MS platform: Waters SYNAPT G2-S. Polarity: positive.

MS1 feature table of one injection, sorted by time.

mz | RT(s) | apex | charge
174.985 | 26 | 2.1e2 | -
358.900 | 26 | 1.5e2 | -
477.261 | 26 | 1.5e2 | -
180.978 | 27 | 1.5e2 | -
139.987 | 27 | 2.3e2 | -
514.294 | 27 | 1.8e2 | -
448.251 | 27 | 1.7e2 | -
513.310 | 27 | 1.3e2 | -
269.966 | 27 | 1.6e2 | -
167.154 | 29 | 2.6e2 | -
240.231 | 29 | 1.5e2 | -
132.958 | 30 | 2.0e2 | -
448.256 | 30 | 2.1e2 | -
194.117 | 30 | 1.8e2 | -
256.963 | 31 | 1.7e2 | -
192.159 | 31 | 1.5e2 | -
174.981 | 31 | 1.3e2 | -
308.708 | 31 | 2.0e2 | -
103.956 | 31 | 1.6e2 | -
179.035 | 31 | 1.4e2 | -
492.279 | 31 | 1.7e2 | -
131.974 | 32 | 1.8e2 | -
197.984 | 32 | 1.6e2 | -
279.092 | 32 | 2.2e2 | -
196.950 | 32 | 1.4e2 | -
158.014 | 32 | 2.5e2 | -
446.266 | 32 | 2.8e2 | 1
477.259 | 32 | 1.3e2 | -
288.905 | 33 | 2.8e2 | -
171.114 | 33 | 1.7e2 | -
125.107 | 33 | 2.1e2 | -
205.161 | 33 | 1.7e2 | -
199.181 | 34 | 1.6e2 | -
139.122 | 34 | 1.3e2 | -
272.937 | 34 | 2.9e2 | -
167.153 | 34 | 2.2e2 | -
132.958 | 34 | 1.4e2 | -
187.126 | 34 | 2.3e2 | -
150.112 | 34 | 1.7e2 | -
175.626 | 34 | 1.5e2 | -
112.953 | 34 | 1.4e2 | -
558.313 | 34 | 1.3e2 | -
171.149 | 34 | 3.0e2 | -
448.253 | 35 | 1.6e2 | -
179.035 | 35 | 1.7e2 | -
156.978 | 35 | 2.7e2 | -
139.123 | 36 | 1.4e2 | -
288.909 | 36 | 2.9e2 | -
175.985 | 36 | 1.8e2 | -
301.285 | 36 | 1.7e2 | -
256.963 | 36 | 1.6e2 | -
187.127 | 37 | 1.4e2 | -
153.979 | 37 | 2.6e2 | -
421.235 | 37 | 2.0e2 | -
492.280 | 37 | 1.7e2 | -
269.966 | 37 | 1.8e2 | -
240.230 | 37 | 2.4e2 | -
153.139 | 37 | 1.5e2 | -
448.254 | 38 | 2.5e2 | -
279.092 | 38 | 2.1e2 | -
131.974 | 38 | 2.0e2 | -
150.113 | 38 | 1.8e2 | -
59.061 | 38 | 1.5e2 | -
129.102 | 38 | 1.5e2 | -
113.951 | 38 | 2.3e2 | -
175.985 | 39 | 1.8e2 | -
199.179 | 39 | 1.5e2 | -
104.992 | 39 | 2.1e2 | -
240.233 | 39 | 1.9e2 | -
205.162 | 39 | 1.8e2 | -
492.281 | 39 | 1.4e2 | -
159.970 | 39 | 2.4e2 | -
301.284 | 39 | 2.1e2 | -
446.263 | 40 | 2.8e2 | -
139.123 | 40 | 2.0e2 | -
448.252 | 40 | 1.7e2 | -
154.977 | 41 | 2.9e2 | -
170.128 | 41 | 2.8e2 | -
240.231 | 41 | 1.9e2 | -
112.952 | 42 | 1.3e2 | -
132.959 | 43 | 1.6e2 | -
267.965 | 44 | 1.5e2 | -
325.211 | 44 | 1.3e2 | -
167.155 | 44 | 2.2e2 | -
477.261 | 44 | 1.3e2 | -
100.957 | 45 | 1.3e2 | -
153.979 | 45 | 2.9e2 | -
194.118 | 45 | 2.6e2 | -
139.122 | 45 | 1.5e2 | -
463.241 | 45 | 1.3e2 | -
447.269 | 46 | 1.6e2 | -
180.978 | 46 | 1.6e2 | -
171.149 | 46 | 2.5e2 | -
137.987 | 46 | 1.4e2 | -
171.113 | 47 | 2.2e2 | -
205.162 | 47 | 1.4e2 | -
174.986 | 48 | 1.6e2 | -
634.317 | 48 | 1.7e2 | -
170.130 | 48 | 2.4e2 | -
250.938 | 49 | 1.3e2 | -
96.961 | 49 | 2.4e2 | -
252.939 | 49 | 1.3e2 | -
256.965 | 49 | 1.5e2 | -
513.308 | 49 | 1.3e2 | -
147.012 | 49 | 1.3e2 | -
59.061 | 49 | 2.4e2 | -
331.213 | 49 | 2.2e2 | -
104.993 | 50 | 2.4e2 | -
209.914 | 50 | 1.5e2 | -
139.123 | 50 | 2.8e2 | -
171.149 | 51 | 2.4e2 | -
447.272 | 51 | 1.9e2 | -
156.976 | 51 | 2.5e2 | -
153.139 | 51 | 1.4e2 | -
113.951 | 52 | 1.8e2 | -
279.092 | 52 | 1.7e2 | -
175.626 | 52 | 2.2e2 | -
252.938 | 52 | 1.3e2 | -
342.723 | 52 | 1.7e2 | -
198.159 | 53 | 1.7e2 | -
172.988 | 53 | 1.6e2 | -
267.967 | 53 | 1.3e2 | -
125.106 | 53 | 1.4e2 | -
301.284 | 53 | 2.9e2 | -
96.961 | 53 | 2.3e2 | -
288.909 | 53 | 2.1e2 | -
131.928 | 53 | 1.4e2 | -
272.936 | 54 | 2.8e2 | -
153.978 | 54 | 2.7e2 | -
159.969 | 54 | 2.3e2 | -
279.089 | 54 | 1.8e2 | -
199.180 | 54 | 1.4e2 | -
448.256 | 56 | 1.8e2 | -
175.985 | 56 | 1.7e2 | -
291.136 | 56 | 2.6e2 | -
489.261 | 56 | 1.5e2 | -
477.262 | 56 | 1.4e2 | -
301.286 | 57 | 1.7e2 | -
558.320 | 57 | 1.4e2 | -
187.126 | 57 | 1.6e2 | -
492.279 | 57 | 1.4e2 | -
177.980 | 57 | 1.5e2 | -
347.165 | 57 | 1.3e2 | -
98.963 | 57 | 2.3e2 | -
291.135 | 57 | 2.3e2 | -
279.093 | 57 | 2.1e2 | -
132.958 | 57 | 1.5e2 | -
421.236 | 58 | 1.3e2 | -
205.163 | 58 | 1.7e2 | -
113.964 | 58 | 1.6e2 | -
447.269 | 58 | 1.6e2 | -
240.233 | 58 | 2.0e2 | -
156.975 | 58 | 2.6e2 | -
240.230 | 58 | 2.0e2 | -
513.306 | 58 | 1.3e2 | -
250.940 | 59 | 1.6e2 | -
388.176 | 59 | 1.3e2 | -
194.118 | 60 | 1.9e2 | -
391.200 | 60 | 1.7e2 | -
365.209 | 60 | 1.3e2 | -
252.940 | 60 | 1.8e2 | -
111.092 | 60 | 2.8e2 | -
137.987 | 60 | 1.5e2 | -
279.096 | 61 | 2.4e2 | -
171.148 | 61 | 2.7e2 | -
513.310 | 62 | 1.7e2 | -
199.181 | 62 | 1.6e2 | -
159.970 | 62 | 1.9e2 | -
492.280 | 62 | 1.7e2 | -
153.978 | 63 | 2.1e2 | -
96.961 | 63 | 2.4e2 | -
256.965 | 63 | 1.8e2 | -
230.247 | 63 | 1.6e2 | -
250.941 | 64 | 1.4e2 | -
331.212 | 64 | 1.8e2 | -
288.907 | 64 | 1.5e2 | -
267.965 | 64 | 1.3e2 | -
139.122 | 64 | 1.7e2 | -
325.212 | 65 | 2.0e2 | -
514.293 | 65 | 1.3e2 | -
421.235 | 65 | 1.4e2 | -
199.178 | 65 | 1.5e2 | -
162.112 | 65 | 1.5e2 | -
279.092 | 65 | 2.9e2 | -
132.958 | 65 | 1.6e2 | -
187.126 | 65 | 1.5e2 | -
514.299 | 65 | 1.3e2 | -
156.976 | 66 | 2.8e2 | -
240.231 | 66 | 1.7e2 | -
129.102 | 66 | 2.5e2 | -
150.112 | 66 | 1.5e2 | -
194.118 | 67 | 1.9e2 | -
158.013 | 69 | 2.6e2 | -
269.965 | 69 | 1.3e2 | -
132.958 | 69 | 1.4e2 | -
325.212 | 69 | 1.4e2 | -
325.208 | 69 | 2.1e2 | -
448.258 | 69 | 1.8e2 | -
158.011 | 70 | 1.8e2 | -
131.974 | 70 | 1.6e2 | -
